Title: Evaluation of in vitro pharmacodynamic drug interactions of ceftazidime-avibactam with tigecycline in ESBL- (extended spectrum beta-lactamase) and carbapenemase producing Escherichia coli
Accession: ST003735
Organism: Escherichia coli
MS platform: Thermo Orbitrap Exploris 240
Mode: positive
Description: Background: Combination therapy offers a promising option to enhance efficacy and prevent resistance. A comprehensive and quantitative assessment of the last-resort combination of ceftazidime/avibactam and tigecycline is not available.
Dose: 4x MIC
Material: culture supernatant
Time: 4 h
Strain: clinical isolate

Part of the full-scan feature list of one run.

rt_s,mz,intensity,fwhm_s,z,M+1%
439,69.0697,1.3e6,6,-,-
439,795.4704,1.1e6,5,-,-
439,285.1012,9.7e5,8,-,-
439,189.1287,9.0e5,5,1,20
439,305.1127,8.6e5,6,-,-
439,383.2406,7.1e5,7,-,-
439,360.1535,6.4e5,7,-,-
439,291.1546,5.5e5,8,-,-
439,420.2003,5.1e5,5,-,-
439,594.3598,4.7e5,6,-,-
439,304.1862,4.6e5,5,-,-
440,272.1965,5.1e6,6,1,14
440,452.1900,3.6e6,5,1,20
440,338.1705,3.0e6,6,1,15
440,613.3655,2.4e6,5,1,30
440,304.1686,1.3e6,6,-,-
440,498.1377,8.7e5,4,-,-
440,685.4225,7.7e5,5,-,-
440,358.2082,5.5e5,9,-,-
440,746.4540,5.1e5,7,1,51
440,849.4419,5.0e5,4,-,-
441,100.0755,1.1e6,49,-,-
441,468.2810,8.3e5,14,-,-
441,428.2135,8.0e5,6,-,-
441,303.2022,6.3e5,8,-,-
441,597.3596,4.7e5,13,-,-
442,283.1260,2.2e6,7,1,10
442,410.2029,1.9e6,6,1,19
442,173.0918,1.3e6,5,-,-
442,373.2077,8.6e5,6,-,-
442,385.2190,8.4e5,7,1,19
442,175.0897,7.7e5,5,-,-
442,274.1759,6.3e5,11,-,-
443,117.0737,5.5e6,12,-,-
443,132.0653,1.4e6,77,-,-
443,331.2083,1.1e6,6,-,-
443,225.1231,8.5e5,7,-,-
443,353.1814,5.7e5,7,-,-
443,347.1709,5.1e5,6,-,-
443,292.1286,4.9e5,6,-,-
444,330.0594,2.3e6,5,-,-
444,357.2128,1.4e6,22,1,18
444,104.0704,1.1e6,39,-,-
444,409.1712,1.1e6,12,1,21
444,500.3546,7.8e5,7,1,29
444,499.2138,5.0e5,5,-,-
445,471.2554,2.8e6,13,1,26
445,401.2866,2.7e6,6,1,20
445,197.1282,2.6e6,7,1,12
445,526.3227,1.6e6,9,1,29
445,404.1787,1.1e6,6,-,-
445,493.2374,1.1e6,8,-,-
445,242.1496,9.3e5,5,-,-
445,612.3340,7.6e5,22,-,-
445,506.3330,6.8e5,6,1,27
445,461.2599,6.4e5,8,-,-
445,475.2391,6.3e5,7,-,-
446,371.2284,2.0e6,6,1,19
446,454.3017,9.1e5,14,1,26
446,452.2132,5.3e5,7,-,-
446,387.1396,4.6e5,5,-,-
447,460.3123,4.7e6,5,1,24
447,312.1526,2.8e6,5,1,14
447,299.0999,1.8e6,5,1,12
447,440.2135,9.0e5,6,1,16
447,313.1212,7.0e5,6,-,-
447,154.0860,5.4e5,16,-,-
447,673.3540,5.1e5,4,-,-
447,158.1173,4.8e5,69,-,-
448,150.0581,5.4e6,12,-,-
448,581.3281,4.3e6,4,1,26
448,376.1264,3.0e6,5,1,18
448,509.2110,2.6e6,5,1,21
448,489.3023,1.9e6,4,1,15
448,143.0812,1.3e6,7,-,-
448,271.1528,1.0e6,4,-,-
448,241.1155,9.1e5,6,-,-
448,373.2804,8.5e5,14,1,31
448,629.3279,7.6e5,4,-,-
448,425.1790,4.9e5,5,-,-
448,173.1282,5.8e6,5,1,10
448,452.1899,2.7e6,5,1,22
448,404.1690,9.6e5,5,-,-
448,565.2369,7.6e5,5,-,-
448,219.1391,7.4e5,6,-,-
448,650.2895,6.3e5,6,-,-
448,291.0738,6.2e5,4,-,-
448,438.1742,6.1e5,5,-,-
448,396.1638,5.5e5,4,-,-
448,275.1385,5.1e5,5,-,-
449,513.1715,4.2e6,3,1,19
449,622.1638,3.1e6,3,-,-
449,366.0822,3.0e6,4,-,-
449,74.0598,1.5e6,7,-,-
449,400.2074,9.6e5,7,1,26
449,483.1609,9.5e5,3,-,-
449,293.1624,7.7e5,5,-,-
449,221.1374,6.2e5,6,-,-
449,383.0998,5.9e5,5,-,-
449,219.1283,5.4e5,5,-,-
449,507.2105,4.9e5,4,1,37
449,313.1630,4.8e5,4,-,-
449,308.1113,4.8e5,3,-,-
449,585.1112,4.6e5,4,-,-
450,323.0569,2.3e6,6,1,12
450,346.1967,1.9e6,6,1,22
450,521.1168,1.4e6,3,-,-
450,265.0347,1.1e6,5,-,-
451,188.1010,2.1e6,12,-,-
451,147.0438,1.6e6,9,-,-
451,514.0747,8.7e5,4,1,21
451,490.1456,6.7e5,6,1,24
451,714.1902,5.9e5,4,-,-
451,171.0745,5.7e5,11,-,-
452,123.0438,1.5e6,12,1,11
452,433.2189,1.1e6,6,1,24
452,210.0637,1.0e6,4,-,-
452,119.0489,9.8e5,11,-,-
453,420.1526,3.7e6,6,1,22
453,333.0843,1.6e6,5,1,16
453,458.1084,1.1e6,5,1,16
453,284.1002,8.6e5,5,-,-
453,62.0599,5.6e5,9,-,-
453,371.0402,5.5e5,4,-,-
453,477.0220,4.6e5,5,-,-
454,335.0038,4.9e6,6,1,11
454,382.1371,3.6e6,5,1,15
454,259.0922,2.0e6,6,1,11
454,372.9597,1.7e6,6,1,10
454,440.1658,1.1e6,5,1,29
454,555.1326,1.0e6,5,1,30
454,517.1769,8.6e5,5,-,-
454,420.0929,8.2e5,4,-,-
454,593.0884,6.7e5,5,-,-
454,297.0481,5.9e5,5,-,-
455,104.0705,3.3e6,6,1,6
456,570.3236,1.7e6,6,1,29
456,122.9243,6.2e5,6,-,-
457,407.2649,4.9e6,8,1,19
457,281.1007,4.4e6,5,1,10
457,104.0705,3.2e6,6,1,6
457,183.0844,3.1e6,6,-,-
457,239.1540,1.7e6,4,-,-
457,400.2009,1.2e6,4,-,-
457,445.2207,1.1e6,6,1,23
457,439.2425,7.1e5,5,-,-
457,608.2793,5.6e5,5,1,30
458,435.2710,5.6e6,7,1,24
458,292.1167,2.5e6,4,-,-
458,164.0916,1.1e6,4,-,-
458,473.2267,8.5e5,5,1,20
458,87.0439,7.3e5,6,-,-
458,244.2130,7.2e5,6,-,-
458,254.1610,6.3e5,4,-,-
458,146.0810,6.3e5,4,-,-
459,265.0349,1.2e6,5,-,-
460,313.1633,7.9e5,4,-,-
460,411.2364,7.6e5,6,1,19
460,225.1708,7.5e5,4,-,-
460,338.1707,6.7e5,6,1,22
460,650.2898,5.4e5,5,-,-
460,323.1112,4.7e5,4,-,-
461,275.2073,4.6e6,22,1,12
461,233.1493,4.1e6,7,1,12
461,509.2113,2.5e6,4,1,20
461,404.1691,1.4e6,5,-,-
461,90.0548,1.2e6,15,-,-
461,592.2481,9.2e5,5,1,24
461,452.1900,7.7e5,4,-,-
461,376.1266,6.5e5,6,-,-
461,284.1002,5.1e5,3,-,-
461,521.2475,4.8e5,4,-,-
462,289.0615,3.1e6,4,-,-
462,420.1526,2.2e6,5,1,21
462,454.3018,2.2e6,7,1,21
462,104.0704,1.7e6,25,-,-
462,328.1265,1.1e6,6,-,-
462,144.1017,6.1e5,13,-,-
463,150.0581,5.7e6,7,-,-
463,571.2648,1.6e6,7,1,31
463,500.3548,1.3e6,7,1,24
463,427.2546,1.1e6,6,1,21
463,471.2557,9.1e5,7,1,25
463,74.0599,7.7e5,7,-,-
463,190.0530,7.7e5,5,-,-
463,233.0952,7.0e5,5,-,-
463,273.0876,5.5e5,4,-,-
464,447.2443,9.8e5,6,1,27
464,373.2078,5.9e5,7,1,18
464,740.3923,5.3e5,10,-,-
465,225.0980,5.1e6,7,1,10
465,120.0806,2.5e6,35,-,-
465,290.1707,1.6e6,7,1,13
465,554.2922,1.3e6,11,1,28
466,173.1282,2.5e6,7,1,8
466,201.1232,1.8e6,7,-,-
466,215.1268,8.1e5,5,-,-
466,155.0813,4.8e5,5,-,-
467,300.2026,1.2e6,7,1,12
467,143.0813,1.1e6,11,-,-
